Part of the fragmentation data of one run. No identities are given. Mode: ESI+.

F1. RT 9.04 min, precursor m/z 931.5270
m=286.9915 i=100.0;
m=931.5256 i=89.3;
m=808.5823 i=10.2;
m=184.0734 i=9.7;
m=287.9944 i=6.1;
m=146.9812 i=5.8;
m=782.5798 i=5.6;
m=305.0044 i=4.9;
m=783.5749 i=4.5;
m=760.5781 i=4.5;
m=485.2070 i=3.7;
m=783.6182 i=3.7;
m=723.4939 i=3.5

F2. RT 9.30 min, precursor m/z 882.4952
m=627.5348 i=100.0;
m=341.3046 i=40.3;
m=305.9822 i=18.3;
m=628.5382 i=16.4;
m=203.1819 i=6.4;
m=283.0199 i=6.2;
m=306.9823 i=5.7;
m=133.1014 i=4.9;
m=269.2292 i=3.9;
m=504.3444 i=3.7;
m=119.0863 i=3.7;
m=361.2753 i=3.6;
m=395.3109 i=3.1;
m=505.3466 i=2.7;
m=267.2660 i=2.7;
m=342.3098 i=2.5;
m=343.2677 i=2.5;
m=155.0108 i=2.5;
m=111.1137 i=2.1;
m=121.1005 i=2.0;
m=184.0728 i=2.0

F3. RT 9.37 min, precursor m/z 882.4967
m=627.5359 i=100.0;
m=341.3058 i=50.5;
m=305.9809 i=17.7;
m=628.5365 i=16.5;
m=882.4921 i=8.7;
m=203.1806 i=7.2;
m=283.0198 i=6.6;
m=267.2666 i=5.6;
m=395.3160 i=4.9;
m=342.3065 i=4.0;
m=171.1184 i=3.4;
m=95.0859 i=3.1;
m=269.2275 i=2.7;
m=361.2776 i=2.7;
m=109.0997 i=2.6;
m=504.3528 i=2.5;
m=184.0725 i=2.4;
m=303.9877 i=2.4;
m=123.1173 i=2.3;
m=175.1492 i=2.3;
m=104.1068 i=2.1;
m=343.2625 i=2.1

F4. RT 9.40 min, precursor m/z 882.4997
m=627.5346 i=100.0;
m=341.3053 i=49.0;
m=628.5358 i=17.4;
m=305.9808 i=16.8;
m=203.1817 i=8.9;
m=882.4962 i=8.9;
m=283.0178 i=6.6;
m=269.2245 i=4.7;
m=91.0548 i=4.4;
m=267.2692 i=4.4;
m=95.0859 i=4.0;
m=306.9823 i=3.4;
m=133.1005 i=3.4;
m=119.0845 i=3.4;
m=342.3085 i=2.9;
m=161.1328 i=2.8;
m=504.3518 i=2.3;
m=123.1159 i=2.1;
m=187.1471 i=2.1;
m=146.9813 i=2.0;
m=111.1166 i=2.0;
m=184.0723 i=2.0

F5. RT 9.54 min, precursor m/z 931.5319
m=931.5253 i=100.0;
m=286.9899 i=79.0;
m=184.0735 i=36.7;
m=287.9929 i=11.7;
m=305.9810 i=10.5;
m=760.5880 i=7.8;
m=808.5778 i=6.6;
m=305.0015 i=6.5;
m=809.5954 i=5.9;
m=324.9994 i=4.9;
m=465.2297 i=4.7;
m=283.0146 i=4.2;
m=761.6049 i=3.9;
m=625.2698 i=3.8;
m=882.4890 i=3.7;
m=325.9994 i=3.6;
m=929.4787 i=3.6;
m=603.5453 i=3.5

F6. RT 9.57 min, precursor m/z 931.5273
m=931.5293 i=100.0;
m=286.9919 i=88.1;
m=184.0731 i=31.7;
m=760.5806 i=11.2;
m=808.5765 i=9.0;
m=305.9825 i=7.3;
m=810.5938 i=5.5;
m=627.5306 i=5.5;
m=761.5833 i=5.4;
m=792.5856 i=5.1;
m=486.2069 i=4.7;
m=811.6087 i=4.4

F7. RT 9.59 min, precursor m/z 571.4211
m=571.4183 i=100.0;
m=568.5651 i=18.2;
m=311.2934 i=12.3;
m=569.5710 i=9.9;
m=184.0743 i=8.2;
m=478.3367 i=7.8;
m=284.2951 i=6.2;
m=283.2635 i=5.6;
m=285.3011 i=5.2;
m=253.1054 i=4.2;
m=121.1014 i=4.1

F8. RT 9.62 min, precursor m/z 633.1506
m=633.1506 i=100.0;
m=357.0667 i=6.7;
m=355.0699 i=5.0;
m=356.0719 i=2.3;
m=225.0610 i=2.1;
m=223.0639 i=1.9;
m=299.0609 i=1.8;
m=358.0655 i=1.7;
m=268.9963 i=1.6;
m=373.0982 i=1.5;
m=281.0500 i=1.5;
m=360.0354 i=1.3;
m=285.0092 i=1.3;
m=359.0645 i=1.3;
m=287.0081 i=1.3;
m=224.0610 i=1.2;
m=301.0641 i=1.2;
m=283.0449 i=1.1;
m=342.0219 i=1.1;
m=361.0305 i=0.9;
m=300.0651 i=0.9;
m=149.0463 i=0.9

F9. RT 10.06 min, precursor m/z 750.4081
m=709.3808 i=100.0;
m=184.0738 i=58.6;
m=575.5055 i=54.9;
m=710.3834 i=53.0;
m=711.3791 i=49.4;
m=391.3202 i=43.5;
m=363.2907 i=34.3;
m=576.5031 i=28.5;
m=712.3826 i=21.1;
m=613.5561 i=10.3;
m=392.3171 i=10.1;
m=392.2950 i=9.7;
m=364.2599 i=8.7;
m=577.5093 i=8.6;
m=185.0784 i=7.9;
m=361.2689 i=7.6;
m=109.1028 i=5.7;
m=123.1181 i=5.7;
m=307.2986 i=5.4;
m=186.0772 i=5.2;
m=606.5468 i=4.9;
m=81.0698 i=4.8

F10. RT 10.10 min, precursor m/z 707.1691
m=707.1688 i=100.0;
m=356.0710 i=4.8;
m=357.0671 i=4.8;
m=223.0646 i=3.8;
m=355.0700 i=3.7;
m=301.0587 i=2.5;
m=431.0882 i=2.5;
m=225.0598 i=2.4;
m=361.0232 i=2.2;
m=358.0675 i=2.1;
m=341.0177 i=2.1;
m=373.0984 i=2.1;
m=371.1008 i=2.0;
m=343.0216 i=1.9;
m=184.0747 i=1.8;
m=283.0488 i=1.7;
m=224.0627 i=1.6;
m=299.0648 i=1.5;
m=287.0105 i=1.4;
m=372.1034 i=1.4;
m=285.0068 i=1.4;
m=300.0631 i=1.4

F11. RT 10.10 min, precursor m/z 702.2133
m=355.0690 i=100.0;
m=356.0714 i=46.4;
m=223.0636 i=36.9;
m=359.0312 i=32.3;
m=281.0529 i=25.4;
m=299.0622 i=22.9;
m=371.1022 i=22.4;
m=341.0198 i=22.1;
m=429.0878 i=21.7;
m=339.2907 i=21.1;
m=285.0102 i=20.8;
m=357.0722 i=18.4;
m=266.9998 i=16.6;
m=372.1015 i=14.9;
m=342.0184 i=11.6;
m=297.0815 i=11.5;
m=430.0876 i=10.1;
m=601.5126 i=9.5;
m=225.0468 i=9.2;
m=149.0437 i=8.8;
m=373.0948 i=8.6;
m=360.0298 i=8.5

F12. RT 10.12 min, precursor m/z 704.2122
m=355.0696 i=100.0;
m=223.0637 i=45.3;
m=299.0610 i=35.7;
m=281.0510 i=35.3;
m=339.2881 i=32.1;
m=356.0719 i=30.7;
m=359.0292 i=27.3;
m=341.0165 i=27.1;
m=357.0674 i=23.7;
m=285.0120 i=23.0;
m=371.1011 i=20.7;
m=429.0910 i=20.1;
m=360.0307 i=18.8;
m=224.0635 i=13.4;
m=267.0016 i=13.2;
m=372.1074 i=12.6;
m=300.0576 i=10.9;
m=342.0213 i=10.9;
m=225.0422 i=10.7;
m=283.0481 i=9.7;
m=373.0951 i=9.5;
m=225.0618 i=9.1

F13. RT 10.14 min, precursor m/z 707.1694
m=707.1670 i=100.0;
m=184.0726 i=8.7;
m=340.2941 i=6.9;
m=357.0723 i=5.4;
m=705.4831 i=5.0;
m=299.0675 i=4.9;
m=223.0650 i=4.4;
m=355.0739 i=4.3;
m=360.0315 i=4.3;
m=301.0638 i=4.1;
m=184.8933 i=3.7

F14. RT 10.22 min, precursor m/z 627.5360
m=624.0328 i=100.0;
m=627.5361 i=24.6;
m=625.0335 i=23.3;
m=341.3023 i=15.4;
m=542.0077 i=13.5;
m=560.0143 i=12.5;
m=105.0682 i=10.5;
m=109.1014 i=10.3;
m=95.0866 i=8.3;
m=477.9973 i=7.7;
m=177.0908 i=7.4;
m=417.9792 i=7.4;
m=625.3144 i=7.1;
m=203.1763 i=6.9;
m=342.3107 i=6.7;
m=131.0867 i=6.6;
m=625.4133 i=6.4;
m=119.0833 i=5.1;
m=190.9032 i=4.7;
m=395.3128 i=4.4

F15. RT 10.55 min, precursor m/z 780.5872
m=184.0732 i=100.0;
m=599.5023 i=12.1;
m=355.0706 i=7.1;
m=639.5664 i=4.9;
m=146.9827 i=4.7;
m=391.3178 i=4.1;
m=600.5031 i=4.1;
m=356.0712 i=4.0;
m=357.0682 i=3.4;
m=185.0758 i=3.4;
m=299.0567 i=3.4;
m=640.5834 i=3.0;
m=372.1042 i=2.8;
m=387.2857 i=2.6;
m=124.9988 i=2.5;
m=223.0633 i=2.3;
m=373.0940 i=2.2;
m=109.1016 i=2.1;
m=341.0132 i=2.1;
m=266.9973 i=2.0

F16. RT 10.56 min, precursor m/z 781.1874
m=184.0738 i=100.0;
m=781.1867 i=59.6;
m=355.0689 i=6.5;
m=356.0699 i=4.8;
m=357.0649 i=4.1;
m=599.5015 i=3.6;
m=391.3170 i=2.8;
m=299.0613 i=2.4;
m=373.0988 i=2.2

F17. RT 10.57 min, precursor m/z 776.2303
m=355.0703 i=100.0;
m=184.0740 i=75.7;
m=371.1013 i=35.7;
m=223.0638 i=32.1;
m=356.0695 i=29.9;
m=359.0300 i=24.2;
m=299.0616 i=22.6;
m=429.0888 i=21.7;
m=281.0515 i=21.0;
m=357.0675 i=19.6;
m=341.0196 i=15.6;
m=372.1013 i=14.8;
m=266.9982 i=13.9;
m=285.0102 i=12.0;
m=297.0856 i=11.5;
m=360.0279 i=9.4;
m=445.1173 i=9.0;
m=225.0441 i=8.9;
m=300.0622 i=8.8;
m=431.0891 i=8.6;
m=373.0990 i=7.9;
m=430.0897 i=7.6

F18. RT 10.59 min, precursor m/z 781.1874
m=184.0735 i=100.0;
m=781.1855 i=35.0;
m=355.0678 i=4.0;
m=599.5033 i=3.7;
m=356.0712 i=3.4;
m=357.0682 i=3.2;
m=146.9807 i=2.4;
m=223.0632 i=2.4;
m=359.0270 i=2.3;
m=391.3213 i=2.2;
m=360.0258 i=2.1

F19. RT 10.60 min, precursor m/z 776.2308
m=184.0737 i=100.0;
m=355.0701 i=45.5;
m=299.0659 i=15.1;
m=356.0698 i=14.8;
m=223.0624 i=13.2;
m=429.0898 i=12.5;
m=281.0532 i=12.2;
m=371.1012 i=11.6;
m=522.3574 i=9.2;
m=185.0775 i=8.8;
m=359.0298 i=8.1;
m=357.0712 i=7.9;
m=149.0446 i=7.6;
m=285.0119 i=7.2;
m=445.1191 i=7.2;
m=391.3200 i=7.0;
m=387.2855 i=5.6;
m=430.0924 i=5.5;
m=341.0190 i=5.4;
m=774.6017 i=5.2;
m=360.0202 i=5.1;
m=733.5239 i=4.8

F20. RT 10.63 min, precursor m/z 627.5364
m=624.0327 i=100.0;
m=625.0383 i=20.3;
m=542.0106 i=16.4;
m=341.3040 i=9.9;
m=541.0084 i=9.0;
m=625.3117 i=8.5;
m=625.3914 i=8.5;
m=624.3893 i=7.0;
m=457.9916 i=6.0;
m=560.0219 i=5.4;
m=625.4454 i=5.0;
m=393.9699 i=4.6;
m=479.9926 i=4.6;
m=333.9554 i=4.5;
m=190.9018 i=4.5;
m=415.9684 i=4.2;
m=477.9974 i=4.2;
m=183.0609 i=4.1;
m=105.0724 i=3.8;
m=95.0872 i=3.6;
m=473.3908 i=3.6

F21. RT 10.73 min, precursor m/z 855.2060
m=855.2052 i=100.0;
m=355.0700 i=39.1;
m=356.0697 i=24.3;
m=357.0671 i=20.3;
m=372.1008 i=18.2;
m=358.0709 i=9.9;
m=299.0610 i=8.7;
m=431.0887 i=8.4;
m=429.0923 i=8.3;
m=371.0956 i=7.9;
m=224.0641 i=7.7;
m=446.1188 i=7.6;
m=373.1044 i=7.5;
m=341.0129 i=6.9;
m=447.1090 i=6.8;
m=283.0511 i=6.4;
m=300.0629 i=6.1;
m=268.9922 i=5.5;
m=285.0104 i=5.1;
m=301.0600 i=5.0;
m=223.0652 i=4.5;
m=430.0920 i=4.4

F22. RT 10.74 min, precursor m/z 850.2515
m=355.0703 i=100.0;
m=371.0999 i=42.7;
m=356.0719 i=36.6;
m=223.0664 i=27.5;
m=429.0868 i=24.1;
m=359.0308 i=22.9;
m=357.0682 i=22.9;
m=299.0605 i=19.7;
m=372.1030 i=17.1;
m=285.0089 i=13.9;
m=341.0200 i=13.4;
m=297.0813 i=12.8;
m=281.0503 i=12.7;
m=430.0923 i=12.1;
m=431.0908 i=11.4;
m=360.0299 i=10.1;
m=300.0633 i=8.9;
m=373.0950 i=8.1;
m=282.0554 i=6.9;
m=445.1264 i=6.6;
m=358.0606 i=5.9;
m=343.0087 i=5.8

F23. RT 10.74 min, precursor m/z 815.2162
m=184.0727 i=100.0;
m=355.0697 i=26.9;
m=629.5479 i=21.0;
m=299.0613 i=15.0;
m=356.0694 i=11.6;
m=281.0512 i=10.7;
m=630.5506 i=10.0;
m=359.0297 i=9.3;
m=221.0823 i=8.9;
m=357.0655 i=7.6;
m=239.0929 i=6.4;
m=185.0783 i=6.3;
m=267.0033 i=5.9;
m=341.0195 i=5.8;
m=759.5244 i=5.5;
m=812.6144 i=5.4;
m=149.0434 i=5.2;
m=167.0556 i=4.6;
m=813.6049 i=4.5;
m=147.0668 i=4.4;
m=146.9823 i=3.9;
m=222.0836 i=3.4

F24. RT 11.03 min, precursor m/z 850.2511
m=355.0696 i=100.0;
m=371.1018 i=37.2;
m=356.0699 i=29.7;
m=429.0887 i=26.3;
m=299.0618 i=24.3;
m=359.0299 i=22.9;
m=281.0517 i=22.1;
m=223.0637 i=18.8;
m=341.0197 i=18.0;
m=357.0704 i=16.6;
m=372.1020 i=12.8;
m=285.0098 i=12.8;
m=445.1229 i=10.4;
m=297.0825 i=9.5;
m=373.0978 i=8.2;
m=430.0870 i=8.2;
m=266.9988 i=8.1;
m=225.0445 i=7.0;
m=224.0670 i=6.8;
m=342.0193 i=6.3;
m=300.0598 i=6.0;
m=431.0865 i=5.8

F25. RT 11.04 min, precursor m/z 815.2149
m=355.0695 i=100.0;
m=356.0697 i=40.3;
m=281.0527 i=39.8;
m=299.0611 i=36.7;
m=184.0744 i=34.0;
m=221.0843 i=30.8;
m=357.0671 i=21.8;
m=239.0929 i=21.3;
m=359.0309 i=20.4;
m=147.0644 i=18.1;
m=285.0060 i=15.4;
m=415.0349 i=14.7;
m=149.0455 i=14.7;
m=225.0421 i=14.3;
m=341.0208 i=12.1;
m=282.0504 i=11.4;
m=266.9982 i=10.2;
m=222.0882 i=10.2;
m=300.0603 i=8.5;
m=167.0564 i=8.4;
m=344.9788 i=7.7;
m=326.9623 i=7.3

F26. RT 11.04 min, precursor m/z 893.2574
m=355.0705 i=100.0;
m=356.0701 i=24.1;
m=429.0882 i=24.0;
m=359.0274 i=23.2;
m=281.0507 i=20.8;
m=357.0663 i=17.2;
m=223.0630 i=15.6;
m=299.0633 i=15.0;
m=371.0996 i=14.0;
m=341.0186 i=12.3;
m=372.1024 i=11.7;
m=221.0837 i=10.2;
m=415.0383 i=9.3;
m=149.0443 i=8.7;
m=445.1193 i=8.7;
m=285.0099 i=8.5;
m=267.0020 i=7.9;
m=239.0934 i=7.0;
m=431.0920 i=6.8;
m=446.1212 i=6.3;
m=430.0891 i=5.8;
m=147.0662 i=5.6

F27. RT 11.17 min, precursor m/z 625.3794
m=622.0289 i=100.0;
m=623.0317 i=26.2;
m=540.0061 i=12.1;
m=477.9897 i=5.2;
m=558.0157 i=4.1;
m=455.9888 i=3.2;
m=475.9933 i=3.0;
m=541.0071 i=2.8;
m=393.9718 i=2.7

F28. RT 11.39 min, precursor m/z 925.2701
m=355.0703 i=100.0;
m=371.1021 i=46.7;
m=359.0279 i=28.7;
m=356.0718 i=27.6;
m=429.0883 i=24.7;
m=223.0651 i=23.8;
m=357.0697 i=21.9;
m=372.0997 i=16.8;
m=281.0507 i=15.1;
m=299.0645 i=15.1;
m=445.1208 i=15.1;
m=341.0192 i=14.1;
m=373.0930 i=12.7;
m=430.0880 i=11.7;
m=282.0504 i=10.4;
m=285.0096 i=9.7;
m=225.0523 i=9.5;
m=267.0036 i=9.3;
m=297.0832 i=8.5;
m=360.0275 i=8.4;
m=446.1199 i=7.4;
m=431.0905 i=7.3

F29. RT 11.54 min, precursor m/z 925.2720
m=355.0706 i=100.0;
m=371.1014 i=40.9;
m=429.0920 i=39.1;
m=356.0718 i=33.0;
m=299.0615 i=29.6;
m=359.0287 i=27.9;
m=281.0537 i=25.2;
m=223.0649 i=22.1;
m=357.0680 i=22.0;
m=372.1037 i=19.0;
m=430.0890 i=18.3;
m=373.0977 i=17.5;
m=445.1215 i=16.1;
m=267.0033 i=14.7;
m=341.0167 i=14.6;
m=431.0843 i=13.7;
m=447.1204 i=11.0;
m=415.0403 i=10.2;
m=503.1112 i=10.2;
m=297.0812 i=9.4;
m=282.0511 i=8.9;
m=361.0240 i=8.4

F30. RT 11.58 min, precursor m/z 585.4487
m=585.4492 i=100.0;
m=529.3865 i=5.3;
m=123.0426 i=4.4;
m=558.0134 i=3.0;
m=119.9578 i=2.0;
m=197.0796 i=2.0;
m=583.2918 i=1.9

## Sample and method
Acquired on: maXis
Sample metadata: blank injection
Method: C18 RP-UPLC, Bruker maXis Impact QTOF
Material: food
Extract: ethanol
Dataset: ONR - Human Diet - QTOF
MassIVE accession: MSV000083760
